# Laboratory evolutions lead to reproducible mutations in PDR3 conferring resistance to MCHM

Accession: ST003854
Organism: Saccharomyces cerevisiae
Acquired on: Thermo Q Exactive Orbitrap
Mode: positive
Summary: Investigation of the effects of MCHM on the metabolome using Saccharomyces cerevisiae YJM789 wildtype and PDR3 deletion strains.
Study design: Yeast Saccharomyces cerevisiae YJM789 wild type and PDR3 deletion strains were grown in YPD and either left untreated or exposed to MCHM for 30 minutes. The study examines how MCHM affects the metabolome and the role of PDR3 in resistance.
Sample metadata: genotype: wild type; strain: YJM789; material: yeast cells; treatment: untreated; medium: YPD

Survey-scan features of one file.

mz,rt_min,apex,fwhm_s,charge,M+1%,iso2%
497.734,2.35,2.9e5,2,-,-,-
319.150,2.35,2.9e5,3,-,-,-
284.438,2.35,2.4e5,3,-,-,-
314.587,2.35,2.2e5,3,-,-,-
578.276,2.35,2.0e5,5,-,-,-
367.190,2.35,1.9e5,4,-,-,-
371.112,2.35,1.9e5,3,-,-,-
240.153,2.35,1.8e5,4,-,-,-
206.056,2.35,1.3e5,9,-,-,-
687.295,2.36,2.0e6,4,1,33,-
576.351,2.36,1.2e6,3,1,35,-
305.645,2.36,1.1e6,4,2,29,-
522.187,2.36,1.0e6,3,-,-,-
288.679,2.36,8.7e5,3,-,-,-
226.155,2.36,5.3e5,4,-,-,-
448.203,2.36,4.6e5,4,-,-,-
632.266,2.36,3.5e5,4,-,-,-
533.221,2.36,3.5e5,4,-,-,-
277.115,2.36,3.0e5,3,-,-,-
681.321,2.36,2.3e5,4,-,-,-
324.060,2.36,2.2e5,10,-,-,-
376.146,2.36,2.0e5,8,-,-,-
348.152,2.36,1.7e5,6,-,-,-
61.043,2.36,1.2e5,6,-,-,-
640.295,2.38,1.7e6,3,2,70,-
620.253,2.38,1.1e6,3,-,-,-
652.300,2.38,9.4e5,3,2,79,-
238.155,2.38,7.5e5,4,-,-,-
560.232,2.38,4.7e5,4,-,-,-
412.144,2.38,4.2e5,3,-,-,-
387.199,2.38,3.2e5,4,-,-,-
318.055,2.38,3.0e5,5,-,-,-
252.663,2.38,2.9e5,3,-,-,-
374.167,2.38,2.8e5,3,-,-,-
400.183,2.38,2.7e5,4,-,-,-
216.627,2.38,1.7e5,6,-,-,-
453.174,2.38,1.7e5,4,-,-,-
143.082,2.38,9.7e4,10,-,-,-
114.559,2.38,9.4e4,10,-,-,-
259.154,2.38,8.1e4,6,-,-,-
180.087,2.39,2.3e6,5,1,6,-
303.145,2.39,2.1e6,3,-,-,-
399.193,2.39,1.5e6,4,2,33,-
453.720,2.39,1.5e6,3,2,46,-
321.141,2.39,7.3e5,4,-,-,-
662.275,2.39,6.8e5,4,-,-,-
441.702,2.39,6.1e5,4,-,-,-
390.693,2.39,5.2e5,3,2,55,-
405.685,2.39,3.9e5,4,-,-,-
464.711,2.39,3.3e5,3,-,-,-
249.674,2.39,2.7e5,5,-,-,-
320.789,2.39,2.4e5,4,-,-,-
533.255,2.39,1.7e5,5,-,-,-
410.185,2.39,1.3e5,4,-,-,-
394.194,2.40,1.7e6,3,-,-,-
319.645,2.40,1.1e6,3,-,-,-
139.575,2.40,1.0e6,3,-,-,-
547.269,2.40,9.2e5,3,-,-,-
135.582,2.40,8.3e5,3,-,-,-
448.168,2.40,7.6e5,3,-,-,-
219.134,2.40,5.4e5,3,1,26,-
610.781,2.40,4.8e5,3,-,-,-
115.069,2.40,4.7e5,3,-,-,-
638.282,2.40,4.5e5,2,-,-,-
213.124,2.40,3.5e5,3,-,-,-
217.155,2.40,2.3e5,3,-,-,-
431.188,2.40,2.1e5,4,-,-,-
621.772,2.40,2.0e5,3,-,-,-
534.218,2.40,1.7e5,3,-,-,-
190.993,2.40,1.2e5,15,-,-,-
160.061,2.40,8.9e4,12,-,-,-
287.077,2.42,1.5e6,3,-,-,-
402.199,2.42,1.4e6,3,-,-,-
212.140,2.42,1.1e6,3,-,-,-
469.715,2.42,9.6e5,3,2,42,-
197.092,2.42,6.8e5,4,-,-,-
558.253,2.42,6.6e5,3,-,-,-
336.229,2.42,6.0e5,3,-,-,-
586.272,2.42,5.4e5,3,-,-,-
279.630,2.42,4.0e5,3,-,-,-
191.626,2.42,3.2e5,4,-,-,-
401.287,2.42,2.1e5,3,-,-,-
582.823,2.42,1.9e5,4,-,-,-
112.051,2.42,1.3e5,8,-,-,-
318.130,2.42,1.2e5,4,-,-,-
470.334,2.42,1.2e5,3,-,-,-
165.983,2.42,1.1e5,6,-,-,-
155.994,2.42,1.0e5,9,-,-,-
434.196,2.43,1.0e6,3,2,49,-
235.671,2.43,7.2e5,4,-,-,-
505.731,2.43,6.5e5,4,2,56,-
168.082,2.43,6.4e5,3,1,11,-
201.148,2.43,5.5e5,5,-,-,-
335.156,2.43,5.2e5,3,-,-,-
204.137,2.43,3.3e5,4,-,-,-
602.242,2.43,2.9e5,8,-,-,-
243.027,2.43,2.7e5,11,-,-,-
261.037,2.43,2.7e5,11,-,-,-
127.039,2.43,2.5e5,31,-,-,-
225.016,2.43,2.2e5,10,-,-,-
221.994,2.43,2.1e5,6,-,-,-
171.993,2.43,2.0e5,12,-,-,-
182.962,2.43,2.0e5,6,-,-,-
234.947,2.43,1.9e5,25,-,-,-
138.495,2.43,1.7e5,22,-,-,-
233.145,2.43,1.6e5,3,-,-,-
225.987,2.43,1.5e5,6,-,-,-
152.995,2.43,1.2e5,20,-,-,-
132.050,2.43,1.2e5,14,-,-,-
178.071,2.43,1.2e5,10,-,-,-
182.093,2.44,2.3e6,3,-,-,-
447.184,2.44,2.2e6,3,-,-,-
247.140,2.44,1.5e6,4,-,-,-
374.689,2.44,1.2e6,3,-,-,-
170.093,2.44,1.0e6,4,-,-,-
373.281,2.44,4.6e5,3,-,-,-
152.071,2.44,4.5e5,3,-,-,-
173.202,2.44,4.3e5,7,-,-,-
224.988,2.44,3.7e5,6,-,-,-
245.125,2.44,3.6e5,2,-,-,-
229.658,2.44,3.5e5,4,-,-,-
242.666,2.44,3.5e5,3,-,-,-
199.030,2.44,2.7e5,18,-,-,-
359.193,2.44,2.1e5,2,-,-,-
104.031,2.44,1.5e5,5,-,-,-
110.017,2.44,1.3e5,18,-,-,-
89.507,2.46,1.8e6,28,-,-,-
132.555,2.46,1.8e6,4,-,-,-
436.691,2.46,1.7e6,3,2,42,-
279.128,2.46,1.3e6,3,-,-,-
112.042,2.46,1.2e6,3,-,-,-
72.081,2.46,1.0e6,3,-,-,-
95.084,2.46,9.8e5,3,-,-,-
252.133,2.46,9.6e5,6,-,-,-
215.655,2.46,8.8e5,4,-,-,-
70.066,2.46,7.9e5,6,-,-,-
108.590,2.46,7.5e5,2,-,-,-
334.180,2.46,5.9e5,3,-,-,-
140.068,2.46,5.0e5,3,-,-,-
204.124,2.46,3.2e5,4,-,-,-
228.663,2.47,2.0e6,3,-,-,-
244.658,2.47,1.8e6,4,2,29,-
194.140,2.47,1.6e6,2,-,-,-
123.079,2.47,1.6e6,3,-,-,-
461.717,2.47,1.0e6,4,2,44,-
184.619,2.47,1.0e6,3,-,-,-
134.559,2.47,9.5e5,4,-,-,-
257.174,2.47,8.4e5,4,-,-,-
258.661,2.47,8.3e5,3,-,-,-
251.666,2.47,7.4e5,3,-,-,-
259.140,2.47,6.7e5,4,-,-,-
249.140,2.47,5.0e5,2,-,-,-
242.132,2.47,4.8e5,2,-,-,-
224.624,2.47,4.8e5,3,-,-,-
58.066,2.47,4.6e5,4,-,-,-
273.168,2.47,4.4e5,7,-,-,-
695.379,2.47,4.0e5,5,2,66,-
127.123,2.47,3.6e5,5,-,-,-
287.172,2.47,3.4e5,3,-,-,-
258.169,2.47,2.9e5,3,-,-,-
205.119,2.47,2.2e5,6,-,-,-
83.072,2.47,2.1e5,20,-,-,-
208.647,2.48,2.3e6,3,-,-,-
107.600,2.48,2.1e6,2,-,-,-
163.595,2.48,2.1e6,3,-,-,-
128.113,2.48,2.0e6,3,-,-,-
147.594,2.48,1.8e6,3,-,-,-
301.669,2.48,1.5e6,2,2,30,-
221.642,2.48,1.3e6,3,-,-,-
294.181,2.48,1.3e6,4,-,-,-
81.045,2.48,1.2e6,8,-,-,-
82.053,2.48,1.1e6,4,-,-,-
165.119,2.48,1.1e6,3,-,-,-
163.098,2.48,1.0e6,4,-,-,-
145.577,2.48,1.0e6,4,-,-,-
250.153,2.48,1.0e6,2,-,-,-
347.167,2.48,9.6e5,4,-,-,-
120.081,2.48,9.5e5,4,-,-,-
237.650,2.48,9.3e5,4,-,-,-
172.121,2.48,9.2e5,4,-,-,-
140.082,2.48,7.9e5,5,-,-,-
131.574,2.48,7.4e5,4,-,-,-
201.639,2.48,7.3e5,4,-,-,-
256.002,2.48,6.8e5,5,-,-,-
186.124,2.48,6.0e5,4,-,-,-
212.121,2.48,5.7e5,4,-,-,-
190.108,2.48,5.3e5,4,-,-,-
181.108,2.48,4.7e5,6,-,-,-
326.182,2.48,4.3e5,5,-,-,-
227.127,2.48,4.2e5,7,-,-,-
272.179,2.48,3.7e5,5,-,-,-
257.653,2.48,3.2e5,5,-,-,-
631.331,2.48,2.4e5,3,-,-,-
263.174,2.50,1.8e6,4,-,-,-
523.343,2.50,1.8e6,3,-,-,-
207.640,2.50,1.8e6,4,-,-,-
166.121,2.50,1.5e6,6,-,-,-
109.076,2.50,1.4e6,5,-,-,-
60.056,2.50,1.1e6,3,-,-,-
97.069,2.50,8.2e5,4,-,-,-
